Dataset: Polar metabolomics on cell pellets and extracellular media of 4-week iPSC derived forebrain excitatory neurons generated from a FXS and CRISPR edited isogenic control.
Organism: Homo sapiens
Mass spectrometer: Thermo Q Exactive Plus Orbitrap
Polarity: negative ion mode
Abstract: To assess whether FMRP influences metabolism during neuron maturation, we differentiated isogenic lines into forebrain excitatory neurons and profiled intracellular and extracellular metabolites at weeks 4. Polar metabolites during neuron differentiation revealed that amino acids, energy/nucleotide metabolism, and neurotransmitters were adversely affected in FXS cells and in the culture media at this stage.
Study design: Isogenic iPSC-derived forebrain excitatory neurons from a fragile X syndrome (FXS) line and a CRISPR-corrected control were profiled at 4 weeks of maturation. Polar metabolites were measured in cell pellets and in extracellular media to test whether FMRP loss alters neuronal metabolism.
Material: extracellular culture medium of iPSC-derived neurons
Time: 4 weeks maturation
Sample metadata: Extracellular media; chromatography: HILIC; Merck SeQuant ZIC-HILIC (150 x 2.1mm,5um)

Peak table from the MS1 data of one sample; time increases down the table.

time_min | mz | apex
4.41 | 123.030 | 1.0e5
4.41 | 190.062 | 1.0e5
4.41 | 192.077 | 1.0e5
4.41 | 149.082 | 9.6e4
4.41 | 146.046 | 9.5e4
4.41 | 141.030 | 9.2e4
4.41 | 207.088 | 9.1e4
4.41 | 149.071 | 9.0e4
4.41 | 187.081 | 8.9e4
4.41 | 240.089 | 8.4e4
4.41 | 139.014 | 8.2e4
4.41 | 110.071 | 8.2e4
4.41 | 227.069 | 8.2e4
4.41 | 123.067 | 7.8e4
4.41 | 214.109 | 7.7e4
4.41 | 168.077 | 7.6e4
4.41 | 160.070 | 7.4e4
4.41 | 124.059 | 7.3e4
4.41 | 176.093 | 7.3e4
4.41 | 127.014 | 7.3e4
4.41 | 148.070 | 7.1e4
4.41 | 194.057 | 7.0e4
4.41 | 119.048 | 6.9e4
4.41 | 197.058 | 6.7e4
4.41 | 206.068 | 6.3e4
4.41 | 180.041 | 6.3e4
4.41 | 168.041 | 6.2e4
4.41 | 215.057 | 6.2e4
4.41 | 238.085 | 6.2e4
4.41 | 175.098 | 6.2e4
4.41 | 93.028 | 6.1e4
4.41 | 174.030 | 6.0e4
4.41 | 85.039 | 5.9e4
4.41 | 147.075 | 5.9e4
4.41 | 176.065 | 5.8e4
4.41 | 234.100 | 5.7e4
4.41 | 175.025 | 5.6e4
4.41 | 256.095 | 5.6e4
4.41 | 216.052 | 5.6e4
4.41 | 163.051 | 5.6e4
4.41 | 160.087 | 5.5e4
4.41 | 163.070 | 5.5e4
4.41 | 201.041 | 5.2e4
4.43 | 76.003 | 3.4e5
4.43 | 164.046 | 3.2e5
4.43 | 76.987 | 2.0e5
4.43 | 108.032 | 1.3e5
4.43 | 187.073 | 1.1e5
4.43 | 144.019 | 1.1e5
4.43 | 126.019 | 9.9e4
4.43 | 174.041 | 8.6e4
4.43 | 181.072 | 7.8e4
4.43 | 170.072 | 7.1e4
4.43 | 103.029 | 6.7e4
4.43 | 192.089 | 6.7e4
4.43 | 268.096 | 6.5e4
4.43 | 154.025 | 5.9e4
4.43 | 221.068 | 5.4e4
4.44 | 259.120 | 2.0e5
4.46 | 151.070 | 8.0e4
4.46 | 198.954 | 7.8e4
4.46 | 240.085 | 7.6e4
4.46 | 140.071 | 5.9e4
4.46 | 260.094 | 5.7e4
4.46 | 262.068 | 5.6e4
4.51 | 468.130 | 2.5e5
4.51 | 398.088 | 7.2e4
4.53 | 116.927 | 2.0e5
4.53 | 82.953 | 1.7e5
4.53 | 243.081 | 1.2e5
4.53 | 103.998 | 8.0e4
4.53 | 178.073 | 7.1e4
4.53 | 189.089 | 6.9e4
4.53 | 185.118 | 6.3e4
4.53 | 84.950 | 6.0e4
4.56 | 117.020 | 2.5e5
4.56 | 84.019 | 9.6e4
4.56 | 152.082 | 8.1e4
4.56 | 160.087 | 6.1e4
4.56 | 127.075 | 5.5e4
4.58 | 80.010 | 9.5e4
4.58 | 227.107 | 6.6e4
4.60 | 100.998 | 1.2e5
4.60 | 168.049 | 6.7e4
4.60 | 118.050 | 6.3e4
4.60 | 190.037 | 6.0e4
4.63 | 194.939 | 7.5e4
4.63 | 144.102 | 6.3e4
4.63 | 188.939 | 5.7e4
4.63 | 139.975 | 5.7e4
4.63 | 171.031 | 5.5e4
4.65 | 135.970 | 1.3e5
4.68 | 181.050 | 2.4e5
4.68 | 130.050 | 1.3e5
4.68 | 174.954 | 6.3e4
4.70 | 210.078 | 3.8e5
4.70 | 201.078 | 3.2e5
4.70 | 174.067 | 2.7e5
4.70 | 158.072 | 2.4e5
4.70 | 211.073 | 2.4e5
4.70 | 203.093 | 2.3e5
4.70 | 147.030 | 2.1e5
4.70 | 117.020 | 2.0e5
4.70 | 143.036 | 1.7e5
4.70 | 212.057 | 1.1e5
4.70 | 135.038 | 1.1e5
4.70 | 235.073 | 1.0e5
4.70 | 278.116 | 9.0e4
4.70 | 122.054 | 8.8e4
4.70 | 226.109 | 8.5e4
4.70 | 131.060 | 7.9e4
4.70 | 259.095 | 7.8e4
4.70 | 294.111 | 7.5e4
4.70 | 220.147 | 6.5e4
4.70 | 121.003 | 6.2e4
4.70 | 242.068 | 6.0e4
4.70 | 271.095 | 6.0e4
4.70 | 217.084 | 6.0e4
4.70 | 244.120 | 6.0e4
4.70 | 199.081 | 6.0e4
4.70 | 265.085 | 5.7e4
4.70 | 139.014 | 5.7e4
4.70 | 280.096 | 5.6e4
4.70 | 168.041 | 5.5e4
4.70 | 148.070 | 5.3e4
4.70 | 252.090 | 5.3e4
4.70 | 310.029 | 6.3e4
4.72 | 216.089 | 3.6e5
4.72 | 200.094 | 3.0e5
4.72 | 142.040 | 2.0e5
4.72 | 199.062 | 1.6e5
4.72 | 148.062 | 1.4e5
4.72 | 158.054 | 1.1e5
4.72 | 227.105 | 9.6e4
4.72 | 199.098 | 8.6e4
4.72 | 417.102 | 8.5e4
4.72 | 139.062 | 8.2e4
4.72 | 220.084 | 7.1e4
4.72 | 109.003 | 6.2e4
4.72 | 186.042 | 6.2e4
4.72 | 276.101 | 5.7e4
4.72 | 206.068 | 5.5e4
4.72 | 215.105 | 5.5e4
4.75 | 83.013 | 9.7e4
4.75 | 151.039 | 7.3e4
4.75 | 158.126 | 6.1e4
4.77 | 281.036 | 1.3e5
4.77 | 140.034 | 6.9e4
4.77 | 392.129 | 6.2e4
4.77 | 229.109 | 5.6e4
4.80 | 306.058 | 2.8e5
4.80 | 164.086 | 2.1e5
4.80 | 135.011 | 1.6e5
4.80 | 139.006 | 1.1e5
4.80 | 185.111 | 7.0e4
4.80 | 96.968 | 7.0e4
4.80 | 457.272 | 6.7e4
4.80 | 210.931 | 6.6e4
4.80 | 457.098 | 6.2e4
4.80 | 127.075 | 5.8e4
4.82 | 265.148 | 2.9e5
4.82 | 538.194 | 2.7e5
4.82 | 222.030 | 1.1e5
4.82 | 416.015 | 8.7e4
4.82 | 107.049 | 8.4e4
4.82 | 152.071 | 7.9e4
4.82 | 170.081 | 7.4e4
4.82 | 239.060 | 6.4e4
4.82 | 298.157 | 6.3e4
4.82 | 227.093 | 5.8e4
4.82 | 367.107 | 1.4e5
4.84 | 169.097 | 3.8e5
4.84 | 170.091 | 3.1e5
4.84 | 165.068 | 3.1e5
4.84 | 170.996 | 2.9e5
4.84 | 340.033 | 1.1e5
4.84 | 407.162 | 8.8e4
4.84 | 146.060 | 8.5e4
4.84 | 227.080 | 8.5e4
4.84 | 110.975 | 8.1e4
4.84 | 229.073 | 6.1e4
4.84 | 364.034 | 5.8e4
4.84 | 554.168 | 5.6e4
4.84 | 516.200 | 5.2e4
4.85 | 375.160 | 1.2e5
4.85 | 401.133 | 6.4e4
4.87 | 214.073 | 3.6e5
4.87 | 225.089 | 3.6e5
4.87 | 391.126 | 2.4e5
4.87 | 232.925 | 2.4e5
4.87 | 117.020 | 2.3e5
4.87 | 192.066 | 1.7e5
4.87 | 208.934 | 1.6e5
4.87 | 238.128 | 1.6e5
4.87 | 72.008 | 1.6e5
4.87 | 249.049 | 1.3e5
4.87 | 135.038 | 1.2e5
4.87 | 236.105 | 1.1e5
4.87 | 189.041 | 1.0e5
4.87 | 132.867 | 1.0e5
